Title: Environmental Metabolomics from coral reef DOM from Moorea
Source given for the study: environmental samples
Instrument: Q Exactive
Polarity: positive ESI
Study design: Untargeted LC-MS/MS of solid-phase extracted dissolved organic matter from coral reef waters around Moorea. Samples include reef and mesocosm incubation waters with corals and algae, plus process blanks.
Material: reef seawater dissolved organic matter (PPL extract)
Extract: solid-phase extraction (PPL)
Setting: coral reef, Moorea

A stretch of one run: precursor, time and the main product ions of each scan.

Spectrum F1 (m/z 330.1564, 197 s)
{"data": [[84.0559,378],[112.0871,160],[129.1137,142],[130.0654,175],[139.0981,35],[155.0932,82],[158.0604,39],[173.1038,469],[227.0820,63],[268.1557,68],[286.1665,48],[295.1176,31],[312.1452,154],[330.1561,1000]]}

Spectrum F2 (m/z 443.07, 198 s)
{"data": [[185.0926,475],[186.1003,87],[198.1003,49],[198.9619,469],[200.1156,41],[209.0932,23],[213.0893,28],[230.0907,82],[244.1058,260],[245.1137,1000],[259.1298,25],[315.1554,67],[425.1530,25],[443.0677,293]]}

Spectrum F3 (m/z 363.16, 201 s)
{"data": [[93.0699,12],[109.0649,11],[113.0596,10],[135.0804,9],[173.0963,9],[271.0985,10],[299.1309,11],[303.1328,34],[305.1572,215],[331.1295,68],[345.1041,14],[345.1436,41],[345.1837,10],[363.1609,1000]]}

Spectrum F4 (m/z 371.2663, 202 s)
{"data": [[100.0759,71],[100.1123,159],[111.0442,95],[128.0708,198],[182.1544,272],[209.1653,105],[210.1494,1000],[227.1759,221],[228.1600,61],[244.2024,189],[336.2285,86],[337.2128,298],[354.2396,341],[371.2664,209]]}

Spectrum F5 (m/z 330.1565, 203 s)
{"data": [[84.0559,384],[112.0871,169],[127.0980,23],[129.1137,135],[130.0653,173],[139.0981,33],[155.0930,83],[158.0604,38],[173.1037,460],[199.0831,15],[268.1559,61],[286.1663,47],[312.1454,146],[330.1564,1000]]}

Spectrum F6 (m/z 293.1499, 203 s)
{"data": [[138.0917,29],[150.0917,37],[203.1191,37],[229.1354,68],[233.1297,54],[234.1135,24],[247.1456,70],[249.1241,34],[257.1299,36],[258.1129,51],[261.1239,46],[275.1393,839],[276.1231,67],[293.1501,1000]]}

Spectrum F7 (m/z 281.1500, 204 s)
{"data": [[103.0392,76],[105.0701,521],[117.0548,373],[122.0967,283],[203.1197,122],[217.1353,202],[220.1204,141],[222.1362,102],[235.1452,266],[246.1128,166],[249.1240,79],[263.1397,247],[264.1231,145],[281.1500,1000]]}

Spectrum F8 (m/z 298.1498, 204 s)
{"data": [[87.0443,30],[89.0599,27],[103.0392,158],[103.0755,181],[117.0548,1000],[161.0812,51],[221.1023,22],[223.1182,76],[235.1176,44],[281.1238,43]]}

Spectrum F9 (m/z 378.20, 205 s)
{"data": [[95.0495,38],[109.0647,26],[111.0442,31],[112.0759,66],[152.1071,24],[185.0813,31],[231.1346,99],[257.1137,574],[280.1910,1000],[320.1407,60],[325.0920,31],[325.1286,27],[360.1468,40],[378.1947,421]]}

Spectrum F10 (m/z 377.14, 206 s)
{"data": [[93.0697,18],[95.0490,19],[109.0644,14],[121.0642,15],[189.0907,13],[201.0479,24],[261.1314,32],[309.2079,17],[313.1071,16],[319.1368,354],[331.1241,19],[359.1133,42],[359.1573,46],[377.1393,1000]]}

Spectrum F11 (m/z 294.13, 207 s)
{"data": [[138.1281,31],[188.1071,23],[202.0859,20],[202.1226,29],[216.1022,40],[230.1180,198],[234.1127,23],[244.0972,21],[248.1279,112],[258.1122,101],[262.1059,65],[276.1226,1000],[276.1956,32],[294.1335,659]]}

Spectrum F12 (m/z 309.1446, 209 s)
{"data": [[145.1012,65],[164.0707,80],[203.1071,70],[236.1293,69],[246.1131,97],[249.1223,69],[263.1410,127],[264.1232,347],[277.1189,144],[291.0954,74],[291.1338,527],[291.1697,96],[292.1180,321],[309.1448,1000]]}

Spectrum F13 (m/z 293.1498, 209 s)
{"data": [[99.0443,25],[164.1312,29],[229.1375,34],[231.1500,66],[233.1330,21],[234.1136,28],[247.1453,115],[248.1284,26],[249.1603,68],[257.1300,70],[261.1242,89],[275.1395,436],[276.1242,30],[293.1505,1000]]}

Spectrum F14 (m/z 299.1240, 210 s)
{"data": [[156.0658,85],[180.0658,103],[196.0610,112],[207.0773,217],[209.0927,434],[210.1002,142],[222.1004,456],[225.0880,93],[235.1082,41],[238.0953,145],[240.1108,209],[253.1189,967],[281.1142,92],[299.1241,1000]]}

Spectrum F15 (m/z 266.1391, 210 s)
{"data": [[85.0287,84],[172.0692,64],[188.1076,37],[194.1181,102],[202.1232,78],[220.1331,45],[222.1143,35],[230.1178,254],[230.1379,38],[234.0771,39],[234.1132,72],[248.0919,109],[248.1289,554],[266.1395,1000]]}

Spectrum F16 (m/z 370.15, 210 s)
{"data": [[85.0651,328],[101.0599,53],[107.0494,72],[113.0599,130],[115.0756,352],[121.0650,99],[127.0756,565],[131.0705,184],[145.0862,1000],[163.0968,468],[180.1022,91],[254.0486,129],[335.1126,55],[353.1230,43]]}

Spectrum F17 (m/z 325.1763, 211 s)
{"data": [[124.0759,19],[171.0902,14],[179.1183,44],[251.1395,230],[263.1757,35],[266.1629,207],[279.1332,15],[289.1545,21],[293.1138,15],[295.1294,20],[307.1283,25],[307.1653,24],[310.1524,170],[325.1766,1000]]}

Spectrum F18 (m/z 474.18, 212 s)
{"data": [[85.0298,47],[113.0234,38],[131.0344,30],[173.0448,35],[213.0917,78],[241.0865,249],[253.0863,219],[255.1022,32],[267.1023,53],[284.1283,1000],[393.1135,36],[421.1038,33],[439.1144,34],[474.1740,365]]}

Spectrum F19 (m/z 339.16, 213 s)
{"data": [[219.1148,77],[221.1295,55],[234.1365,281],[235.1449,81],[236.1523,91],[261.1238,642],[263.1394,210],[293.1498,1000],[303.1258,47],[307.1295,73],[309.1445,64],[321.1429,120],[322.1290,73],[339.1557,967]]}

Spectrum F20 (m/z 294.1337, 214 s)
{"data": [[202.1224,30],[216.1025,22],[230.1180,202],[248.1284,115],[258.1127,35],[262.1084,23],[276.1231,1000],[294.1337,728]]}

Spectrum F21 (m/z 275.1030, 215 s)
{"data": [[146.0602,32],[173.0713,227],[188.0709,657],[215.0820,116],[216.0660,1000],[231.1497,23],[243.0767,34],[275.1026,101]]}

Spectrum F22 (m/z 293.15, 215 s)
{"data": [[99.0442,56],[138.0916,48],[152.0712,36],[187.1116,35],[202.1232,34],[230.1184,43],[234.1129,65],[243.1137,37],[247.1442,54],[248.1284,95],[261.1241,80],[275.1396,266],[276.1223,44],[293.1502,1000]]}

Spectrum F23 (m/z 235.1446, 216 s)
{"data": [[99.0441,35],[101.0599,72],[111.0443,133],[129.0549,83],[139.0390,47],[143.0707,58],[146.0841,47],[175.1246,51],[188.0946,35],[203.1182,1000],[217.1343,237],[218.1179,35],[220.1210,35],[235.1448,684]]}

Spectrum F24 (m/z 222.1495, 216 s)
{"data": [[108.0810,79],[148.1120,29],[150.0917,107],[176.0701,37],[176.1069,56],[176.1438,76],[179.1064,50],[190.0864,48],[190.1228,39],[194.1178,58],[204.0651,30],[204.1015,99],[204.1388,388],[222.1493,1000]]}

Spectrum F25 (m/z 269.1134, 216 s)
{"data": [[138.0791,232],[145.0762,537],[146.0840,368],[151.0505,178],[162.0791,136],[166.0741,284],[177.1030,1000],[190.0739,144],[195.1139,417],[205.0997,417],[223.1082,606],[251.1027,116],[252.1227,123],[269.1127,375]]}

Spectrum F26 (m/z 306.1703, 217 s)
{"data": [[96.0809,95],[205.0862,24],[214.0868,21],[228.1389,70],[256.1339,84],[260.1649,50],[262.1804,43],[271.1182,18],[274.0358,21],[274.1082,30],[274.1443,154],[288.1248,26],[288.1598,140],[306.1703,1000]]}

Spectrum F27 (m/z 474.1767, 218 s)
{"data": [[85.0286,50],[113.0235,43],[131.0341,29],[155.0342,26],[173.0448,34],[213.0915,78],[241.0864,248],[253.0863,220],[255.1017,26],[267.1022,43],[284.1284,1000],[474.1765,378]]}

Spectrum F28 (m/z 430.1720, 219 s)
{"data": [[87.0443,1000],[89.0599,546],[103.0391,475],[133.0860,442],[303.1230,348],[313.1065,302],[331.1181,477],[349.1292,625],[359.1124,389],[359.1505,267],[367.1397,391],[377.1238,687],[395.1354,899],[413.1475,309]]}

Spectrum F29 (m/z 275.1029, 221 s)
{"data": [[86.0967,141],[107.0858,65],[109.0649,58],[146.0604,59],[146.1177,102],[157.1015,61],[173.0714,222],[176.0710,63],[188.0709,649],[215.0822,159],[216.0662,1000],[243.1133,363],[257.1279,204],[275.1027,356]]}

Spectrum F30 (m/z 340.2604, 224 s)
{"data": [[96.0809,214],[113.1075,95],[114.0916,220],[209.1653,503],[226.1918,55],[227.1758,213],[322.1299,40],[322.1676,27],[322.2493,1000],[340.2596,867]]}
